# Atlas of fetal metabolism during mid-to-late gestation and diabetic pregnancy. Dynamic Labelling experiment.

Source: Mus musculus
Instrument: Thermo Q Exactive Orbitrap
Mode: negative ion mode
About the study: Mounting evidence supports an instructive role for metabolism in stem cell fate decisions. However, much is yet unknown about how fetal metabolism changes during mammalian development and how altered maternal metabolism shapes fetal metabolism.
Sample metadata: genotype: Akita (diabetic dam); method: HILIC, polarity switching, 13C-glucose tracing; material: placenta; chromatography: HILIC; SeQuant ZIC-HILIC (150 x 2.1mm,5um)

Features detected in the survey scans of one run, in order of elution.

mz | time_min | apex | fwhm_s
327.984 | 14.22 | 1.2e4 | 290
103.002 | 14.22 | 6.6e3 | 40
119.033 | 14.22 | 6.5e3 | 40
140.034 | 14.22 | 5.8e3 | 23
542.789 | 14.27 | 1.5e4 | 326
172.927 | 14.27 | 8.1e3 | 100
347.986 | 14.27 | 8.0e3 | 23
258.920 | 14.33 | 5.8e4 | 711
483.945 | 14.33 | 1.6e4 | 186
166.046 | 14.33 | 1.4e4 | 137
398.871 | 14.33 | 1.1e4 | 250
433.947 | 14.33 | 9.0e3 | 120
343.869 | 14.33 | 9.0e3 | 17
254.906 | 14.33 | 8.8e3 | 44
240.869 | 14.33 | 6.5e3 | 20
244.165 | 14.38 | 2.6e4 | 23
131.035 | 14.38 | 2.2e4 | 53
393.955 | 14.38 | 1.3e4 | 236
201.087 | 14.38 | 1.1e4 | 20
172.061 | 14.38 | 7.0e3 | 20
264.159 | 14.44 | 8.0e3 | 77
170.092 | 14.49 | 2.0e4 | 20
191.056 | 14.49 | 7.0e3 | 16
109.028 | 14.49 | 6.8e3 | 30
209.100 | 14.55 | 6.3e4 | 20
249.093 | 14.55 | 2.3e4 | 20
192.074 | 14.55 | 2.1e4 | 20
315.065 | 14.55 | 2.1e4 | 20
300.915 | 14.55 | 6.3e3 | 26
526.816 | 14.66 | 7.5e3 | 43
135.080 | 14.66 | 7.3e3 | 30
158.081 | 14.66 | 6.5e3 | 26
234.932 | 14.71 | 1.7e4 | 709
172.964 | 14.71 | 6.9e3 | 27
221.117 | 14.77 | 8.5e3 | 77
250.035 | 14.77 | 8.4e3 | 236
199.952 | 14.77 | 7.3e3 | 56
144.065 | 14.77 | 6.4e3 | 36
358.879 | 14.82 | 2.0e4 | 256
343.869 | 14.82 | 1.1e4 | 100
176.928 | 14.82 | 1.0e4 | 383
274.924 | 14.82 | 1.0e4 | 143
172.991 | 14.82 | 1.0e4 | 274
398.838 | 14.82 | 8.6e3 | 30
296.906 | 14.82 | 7.8e3 | 36
178.053 | 14.82 | 7.0e3 | 20
280.902 | 14.88 | 4.4e4 | 554
460.844 | 14.93 | 1.8e4 | 296
523.937 | 14.93 | 9.8e3 | 124
97.028 | 14.93 | 7.7e3 | 80
436.868 | 14.93 | 7.6e3 | 30
558.764 | 14.93 | 7.5e3 | 37
456.825 | 14.99 | 1.0e4 | 83
292.191 | 14.99 | 8.6e3 | 23
335.900 | 14.99 | 8.3e3 | 130
141.065 | 14.99 | 7.5e3 | 20
98.950 | 15.04 | 6.8e3 | 80
271.227 | 15.04 | 6.8e3 | 27
299.912 | 15.10 | 8.7e3 | 110
141.054 | 15.10 | 7.9e3 | 27
120.044 | 15.10 | 7.4e3 | 57
171.999 | 15.10 | 6.3e3 | 37
293.890 | 15.16 | 9.7e3 | 87
386.180 | 15.16 | 7.6e3 | 44
254.905 | 15.16 | 7.0e3 | 47
492.791 | 15.21 | 9.9e3 | 292
540.798 | 15.21 | 7.2e3 | 33
166.060 | 15.27 | 2.3e4 | 117
416.830 | 15.33 | 7.5e3 | 17
520.807 | 15.38 | 2.1e4 | 467
437.825 | 15.38 | 1.6e4 | 515
149.059 | 15.38 | 8.0e3 | 33
140.985 | 15.38 | 7.6e3 | 27
240.948 | 15.38 | 6.8e3 | 37
299.258 | 15.38 | 6.7e3 | 27
498.798 | 15.43 | 1.4e4 | 312
290.887 | 15.43 | 1.2e4 | 73
116.078 | 15.43 | 7.9e3 | 90
205.071 | 15.43 | 6.2e3 | 44
227.164 | 15.49 | 7.8e3 | 20
87.055 | 15.49 | 7.7e3 | 40
139.936 | 15.49 | 7.6e3 | 47
158.081 | 15.49 | 6.7e3 | 27
498.829 | 15.55 | 7.0e3 | 104
442.831 | 15.66 | 1.2e4 | 299
166.047 | 15.66 | 1.1e4 | 87
264.159 | 15.66 | 8.2e3 | 64
156.101 | 15.66 | 7.5e3 | 60
477.817 | 15.72 | 7.3e3 | 34
145.982 | 15.72 | 7.2e3 | 20
482.823 | 15.77 | 1.6e4 | 319
386.180 | 15.77 | 7.6e3 | 13
430.858 | 15.77 | 7.0e3 | 27
208.096 | 15.83 | 8.9e3 | 160
281.901 | 15.83 | 7.8e3 | 93
476.817 | 15.88 | 2.9e4 | 532
290.887 | 15.88 | 1.0e4 | 53
340.867 | 15.88 | 9.8e3 | 133
540.798 | 15.88 | 8.4e3 | 23
369.854 | 15.88 | 6.9e3 | 30
